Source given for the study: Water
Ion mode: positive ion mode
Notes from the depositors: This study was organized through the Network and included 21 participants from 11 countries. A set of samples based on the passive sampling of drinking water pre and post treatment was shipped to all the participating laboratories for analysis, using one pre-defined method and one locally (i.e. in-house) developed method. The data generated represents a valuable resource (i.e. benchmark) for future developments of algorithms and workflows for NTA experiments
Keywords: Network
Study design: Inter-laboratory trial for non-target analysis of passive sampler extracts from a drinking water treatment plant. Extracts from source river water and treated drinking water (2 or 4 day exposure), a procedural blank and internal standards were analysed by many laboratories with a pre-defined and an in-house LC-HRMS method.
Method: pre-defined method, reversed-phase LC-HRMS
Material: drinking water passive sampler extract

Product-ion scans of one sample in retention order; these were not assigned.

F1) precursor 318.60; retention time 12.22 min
98.9822:24 98.9850:39 109.0983:11 159.0804:10 165.0437:98 165.0473:100 166.0443:11 166.0479:10 205.0348:11 205.0408:22 205.0448:17 303.1476:11 303.1525:12 312.3627:10

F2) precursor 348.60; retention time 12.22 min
73.0463:18 98.9836:100 164.9156:21 164.9192:26 164.9247:19 164.9283:18 203.0516:20 210.1031:21 210.1071:19 327.0786:31 327.0862:22 328.3212:17 336.2487:23 336.2539:27

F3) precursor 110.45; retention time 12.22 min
51.0221:7 55.0546:10 58.0643:100 59.0731:30 62.9276:22 64.9265:6 65.0397:10 66.0329:5 67.0521:10 77.0371:14 79.0511:7 80.9723:12 91.0527:14 93.0433:10

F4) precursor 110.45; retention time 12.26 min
55.0535:8 58.0642:100 59.0719:27 62.9275:23 64.9253:7 65.0374:9 67.0520:6 77.0371:8 79.0523:7 80.9697:7 80.9723:10 91.0513:8 93.0433:10 93.0460:7

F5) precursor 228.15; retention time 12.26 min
55.0514:65 55.0535:92 57.0684:100 57.0705:58 69.0683:57 77.0346:73 77.0371:71 79.0548:60 91.0527:87 93.0663:98 93.0704:65 95.0841:61 105.0687:61 107.0842:82

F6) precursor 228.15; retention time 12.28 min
55.0535:85 57.0704:62 58.0642:56 67.0520:46 77.0370:73 77.0395:51 79.0523:48 79.0548:59 91.0526:83 93.0676:100 93.0703:94 105.0658:54 119.0852:44 121.0634:64

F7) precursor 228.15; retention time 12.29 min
55.0524:100 55.0545:58 57.0683:65 67.0520:48 67.0554:49 69.0682:48 77.0370:96 79.0523:82 81.0695:47 91.0526:95 93.0689:95 95.0827:48 105.0672:64 105.0701:51

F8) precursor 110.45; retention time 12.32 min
51.0211:5 55.0535:9 58.0642:100 59.0719:29 62.9275:26 62.9331:4 64.9264:6 65.0362:9 67.0543:8 77.0371:8 79.0523:4 80.9722:10 91.0526:5 93.0432:7

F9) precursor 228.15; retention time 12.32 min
55.0524:100 55.0545:91 59.0493:59 67.0532:67 69.0706:58 77.0358:58 77.0407:58 79.0523:56 79.0548:79 81.0682:65 91.0513:78 93.0703:98 98.9821:72 107.0827:66

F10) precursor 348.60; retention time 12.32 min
73.0439:19 98.9821:100 98.9877:42 145.1006:15 164.9173:23 164.9209:24 164.9263:20 185.0401:14 203.0534:26 210.1089:16 327.0706:16 327.0807:17 330.2645:14 337.2350:17

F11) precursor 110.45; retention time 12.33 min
55.0514:6 55.0545:8 58.0642:100 59.0676:7 59.0719:32 62.9275:24 64.9253:7 65.0362:7 67.0531:8 77.0358:7 79.0535:6 80.9722:11 80.9747:6 93.0432:8

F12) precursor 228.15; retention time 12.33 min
55.0524:76 57.0672:64 57.0694:73 67.0531:67 77.0370:82 79.0522:66 79.0547:70 81.0682:57 91.0512:76 91.0539:86 93.0662:94 93.0689:100 119.0852:78 133.0998:68

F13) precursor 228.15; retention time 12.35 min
55.0525:95 57.0684:64 67.0532:61 77.0371:92 79.0511:83 79.0536:68 91.0513:98 93.0676:100 95.0828:52 105.0687:55 111.0423:54 119.0822:59 119.0853:60 224.1296:53

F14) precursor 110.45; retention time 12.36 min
51.0221:5 55.0525:7 58.0642:100 59.0719:22 62.9275:21 62.9609:4 64.9265:6 65.0374:7 67.0532:6 77.0383:7 79.0523:6 80.9735:12 91.0513:3 93.0433:6

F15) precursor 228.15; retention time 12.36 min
55.0525:92 57.0684:59 67.0543:56 77.0371:72 77.0395:51 79.0536:81 91.0487:51 91.0513:67 93.0676:100 95.0841:79 105.0687:71 111.0438:56 133.0967:57 133.1015:57

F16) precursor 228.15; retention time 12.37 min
55.0525:95 57.0684:90 77.0371:100 79.0523:74 91.0514:74 91.0540:84 93.0677:83 93.0704:91 95.0828:55 105.0673:84 121.0635:53 133.0983:77 133.1032:56 165.0544:55

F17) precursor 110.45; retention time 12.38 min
55.0525:12 58.0642:100 59.0720:30 62.9275:25 64.9254:6 65.0374:7 67.0521:7 67.0544:7 77.0371:9 77.0396:6 79.0523:5 80.9723:10 91.0527:6 93.0433:9

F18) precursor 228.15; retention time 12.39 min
55.0535:69 57.0694:100 67.0521:63 77.0359:71 79.0536:61 91.0527:83 93.0690:93 95.0842:63 105.0688:77 107.0828:66 107.0871:61 119.0838:83 137.0596:55 165.0562:55

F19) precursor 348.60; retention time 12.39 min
98.9822:26 159.1139:8 164.9192:18 203.0515:15 210.1071:12 326.9642:17 327.0733:18 329.2043:8 331.2221:8 332.2193:10 336.2434:8 337.2378:10 339.1534:100 340.1598:21

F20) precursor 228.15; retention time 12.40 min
55.0535:89 57.0694:100 77.0359:69 77.0383:59 79.0536:61 81.0683:60 91.0500:50 91.0540:84 93.0676:97 93.0704:74 105.0687:60 119.0838:56 133.0999:77 165.0526:54

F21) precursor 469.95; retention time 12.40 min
149.0212:17 164.9209:100 180.8988:18 184.8894:15 339.1429:34 339.1559:40 367.7996:16 448.2625:23 448.2744:20 449.2379:14 449.2706:13 457.2204:18 459.1856:15 461.2455:13

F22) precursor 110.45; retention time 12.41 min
51.0211:5 55.0535:8 58.0642:100 59.0709:24 62.9286:22 64.9253:7 65.0362:6 65.0385:6 67.0520:7 77.0371:10 77.0396:6 80.9722:9 91.0527:6 93.0433:6

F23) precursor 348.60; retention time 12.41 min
98.9807:42 98.9835:31 203.0455:18 203.0535:24 210.1090:36 326.9641:20 326.9692:22 327.0783:20 339.1404:29 339.1507:100 339.1662:34 340.1467:19 340.1571:20 340.1623:22

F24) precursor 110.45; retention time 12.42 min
55.0525:10 58.0643:100 59.0709:28 59.0730:24 62.9276:23 64.9254:6 65.0374:7 67.0532:8 77.0371:9 79.0511:6 80.9685:6 80.9723:10 91.0527:5 93.0433:8

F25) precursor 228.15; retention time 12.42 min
55.0525:85 57.0684:100 67.0532:54 77.0371:69 79.0536:50 83.0470:47 91.0541:60 93.0690:82 95.0855:54 105.0673:66 107.0828:53 119.0838:49 133.1000:50 165.0472:54

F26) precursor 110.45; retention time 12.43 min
51.0231:4 55.0525:8 58.0643:100 59.0720:27 62.9276:24 64.9254:7 65.0374:8 67.0521:8 77.0371:8 79.0524:6 80.9710:10 91.0527:7 93.0420:9 93.0460:6

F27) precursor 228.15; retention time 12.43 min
55.0535:78 57.0684:88 77.0359:74 77.0384:59 79.0524:74 79.0548:48 91.0527:83 93.0677:100 105.0702:91 109.0969:53 119.0486:49 119.0807:49 119.0838:83 165.0526:52

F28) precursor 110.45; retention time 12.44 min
55.0535:9 58.0642:100 59.0719:31 62.9286:24 64.9265:6 65.0385:8 67.0532:6 69.0438:4 77.0346:5 77.0371:8 79.0523:7 80.9722:10 91.0527:5 93.0433:8

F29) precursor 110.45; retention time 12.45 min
51.0211:5 55.0535:8 58.0642:100 59.0719:26 62.9275:24 64.9265:6 65.0374:8 67.0520:5 77.0371:6 79.0511:6 80.9722:13 91.0513:5 93.0433:7 93.0460:6

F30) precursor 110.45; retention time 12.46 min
55.0535:8 58.0642:100 59.0719:27 62.9275:23 64.9253:5 65.0362:9 66.0317:4 67.0532:7 77.0371:7 79.0548:5 80.9723:8 91.0540:4 93.0419:6 93.0446:7

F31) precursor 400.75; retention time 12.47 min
109.0983:19 164.9191:53 180.8932:15 327.0784:23 354.3295:32 354.3347:29 354.3480:37 372.3446:100 372.3609:41 373.3448:24 373.3503:26 373.3557:23 387.2153:15 395.2202:15

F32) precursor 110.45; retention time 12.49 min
55.0525:10 58.0642:100 59.0720:30 62.9275:28 64.9253:7 65.0362:7 67.0532:10 77.0359:8 79.0536:5 80.9710:12 80.9735:12 91.0514:7 93.0433:9 93.0460:8

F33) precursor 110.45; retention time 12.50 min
55.0525:7 58.0642:100 59.0720:20 62.9275:21 64.9253:7 65.0362:6 67.0532:8 77.0359:7 77.0383:6 79.0511:5 79.0536:6 80.9723:10 91.0527:5 93.0419:7

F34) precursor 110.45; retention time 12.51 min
55.0535:7 58.0642:100 59.0719:31 62.9286:24 64.9253:7 65.0362:8 65.0396:5 67.0520:5 67.0543:5 77.0371:8 79.0536:5 80.9722:7 91.0527:4 93.0446:8

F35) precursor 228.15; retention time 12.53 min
55.0514:64 55.0535:60 57.0694:48 77.0383:69 79.0522:60 79.0547:74 81.0669:40 91.0526:83 91.0553:65 93.0689:100 95.0841:47 105.0672:77 107.0856:54 119.0469:42

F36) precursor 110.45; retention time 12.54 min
55.0514:7 55.0535:7 58.0642:100 59.0719:30 62.9286:23 64.9264:5 65.0373:8 67.0520:8 77.0370:7 79.0522:7 80.9722:11 91.0526:4 93.0418:9 93.0459:7

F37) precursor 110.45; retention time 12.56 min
55.0535:10 58.0642:100 59.0719:26 62.9275:24 64.9253:6 65.0362:8 66.0317:5 67.0520:6 67.0543:5 77.0371:7 79.0523:6 80.9710:9 80.9735:8 93.0433:10

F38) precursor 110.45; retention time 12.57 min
55.0525:9 58.0642:100 59.0709:21 62.9264:20 62.9286:20 64.9253:6 65.0374:8 66.0317:5 67.0509:5 67.0532:6 77.0371:8 80.9735:8 93.0419:7 93.0446:8

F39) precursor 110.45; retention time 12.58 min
51.0211:5 55.0525:12 58.0642:100 59.0709:21 62.9275:22 64.9265:6 65.0385:6 67.0521:7 77.0359:6 79.0523:7 80.9723:10 91.0527:5 93.0433:7 93.0474:6

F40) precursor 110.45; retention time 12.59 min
55.0525:9 58.0642:100 59.0720:22 62.9275:20 64.9254:5 64.9276:5 65.0374:7 67.0532:8 77.0371:6 79.0536:6 80.9710:7 80.9735:8 93.0406:6 93.0447:6

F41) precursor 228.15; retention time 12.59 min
55.0535:100 57.0694:45 77.0359:100 79.0511:59 79.0536:68 91.0514:76 91.0554:74 93.0690:96 95.0855:45 119.0823:49 167.0696:53 167.0733:64 168.0728:64 168.0818:54

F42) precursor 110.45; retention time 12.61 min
55.0525:9 58.0642:100 59.0719:27 62.9275:31 64.9253:7 64.9276:5 65.0362:8 66.0329:5 67.0532:9 67.0555:4 77.0371:8 79.0548:5 80.9722:11 93.0433:8

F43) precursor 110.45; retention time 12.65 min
55.0535:8 58.0642:100 59.0719:26 62.9275:24 64.9253:6 64.9276:5 65.0373:7 67.0520:7 77.0370:9 80.9709:9 80.9734:8 91.0553:5 93.0432:7 93.0459:5

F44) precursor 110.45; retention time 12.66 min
51.0210:5 55.0524:9 58.0642:100 59.0708:26 59.0730:21 62.9275:25 64.9253:6 65.0373:8 67.0531:6 77.0383:10 79.0523:6 80.9709:12 80.9734:10 93.0432:8

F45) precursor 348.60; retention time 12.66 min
98.9807:30 98.9835:56 164.9208:26 186.9104:20 203.0533:27 326.9664:18 327.0730:25 327.0806:23 327.0857:20 337.2271:68 337.2349:100 338.2307:16 338.2384:52 338.2513:17

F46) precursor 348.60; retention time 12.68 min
98.9819:30 107.0825:16 164.9188:31 186.9083:21 203.0550:32 210.1086:17 267.0050:24 326.9609:22 327.0751:35 331.2035:16 333.2095:17 337.2344:100 338.2380:40 338.2664:17

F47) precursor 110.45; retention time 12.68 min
51.0210:4 55.0524:10 58.0641:100 59.0729:28 62.9285:22 64.9252:7 65.0372:8 67.0519:7 69.0436:4 77.0382:8 79.0534:7 80.9721:10 91.0525:6 93.0431:6

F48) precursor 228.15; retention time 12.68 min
55.0534:28 57.0682:12 69.0681:11 79.0522:11 83.0839:8 91.0525:8 93.0688:8 103.0537:10 105.0685:19 119.0835:8 133.0640:100 134.0683:7 145.0987:11 173.1311:7

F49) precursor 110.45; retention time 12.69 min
55.0513:8 55.0534:10 58.0641:100 59.0718:27 62.9274:25 64.9264:7 65.0373:8 66.0328:5 67.0531:8 77.0370:10 79.0522:7 80.9721:12 91.0525:6 93.0445:10

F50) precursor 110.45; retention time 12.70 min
55.0534:7 58.0641:100 59.0718:24 62.9274:24 64.9264:5 65.0373:6 65.0395:5 67.0554:5 77.0370:7 79.0522:6 80.9708:8 80.9734:8 91.0512:4 93.0431:7

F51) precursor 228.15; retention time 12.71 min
55.0534:24 57.0683:11 62.0574:9 77.0357:8 79.0522:9 91.0525:6 93.0689:8 103.0523:10 105.0686:19 129.0688:7 133.0641:100 134.0667:7 145.1004:12 173.1293:7

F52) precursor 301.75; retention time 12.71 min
57.0693:97 58.0620:68 58.0663:78 58.0684:44 70.0387:44 71.0847:44 104.0680:100 104.0709:96 145.1004:44 157.0996:52 161.0942:49 164.9171:89 164.9243:81 195.1108:44

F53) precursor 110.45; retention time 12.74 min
55.0535:8 58.0642:100 59.0719:24 62.9286:26 64.9264:6 65.0384:6 67.0520:7 77.0370:8 77.0395:6 79.0523:6 80.9722:8 91.0513:4 93.0405:6 93.0432:11

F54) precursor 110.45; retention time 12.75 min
51.0220:4 55.0535:11 58.0642:100 59.0708:24 62.9286:22 64.9253:5 65.0373:7 66.0317:5 67.0520:7 77.0358:6 79.0523:7 80.9734:11 91.0513:5 93.0432:11

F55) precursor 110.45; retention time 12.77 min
51.0210:4 55.0535:8 58.0642:100 59.0719:29 62.9275:22 64.9241:6 64.9264:6 65.0373:10 67.0520:8 77.0370:8 79.0522:7 80.9709:10 91.0513:6 93.0418:9

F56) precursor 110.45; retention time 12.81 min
55.0524:10 58.0641:100 59.0729:26 62.9274:22 64.9264:6 65.0373:8 66.0328:4 67.0542:7 77.0370:7 79.0509:5 80.9721:10 91.0512:5 93.0431:7 93.0458:6

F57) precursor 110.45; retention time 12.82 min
55.0524:10 58.0641:100 59.0719:22 62.9274:21 64.9252:5 65.0373:6 66.0328:6 67.0531:7 77.0370:9 79.0522:5 80.9709:8 80.9734:8 91.0512:5 93.0445:7

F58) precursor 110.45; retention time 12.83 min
55.0524:7 58.0642:100 59.0719:25 62.9274:20 64.9241:4 64.9275:5 65.0362:9 67.0520:5 67.0543:5 77.0370:7 79.0535:5 80.9734:8 91.0512:4 93.0432:9

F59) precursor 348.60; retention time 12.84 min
98.9778:25 98.9806:50 98.9834:53 164.9189:27 203.0532:25 327.0728:22 327.0805:30 336.2507:22 336.2532:22 336.2584:22 337.2321:100 337.2425:76 337.2476:36 338.2383:26

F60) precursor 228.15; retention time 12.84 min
55.0524:79 55.0545:74 57.0672:74 57.0694:77 77.0382:73 79.0522:98 91.0512:98 93.0689:100 105.0686:58 111.0422:50 119.0851:57 121.1020:49 159.1137:46 209.1515:57
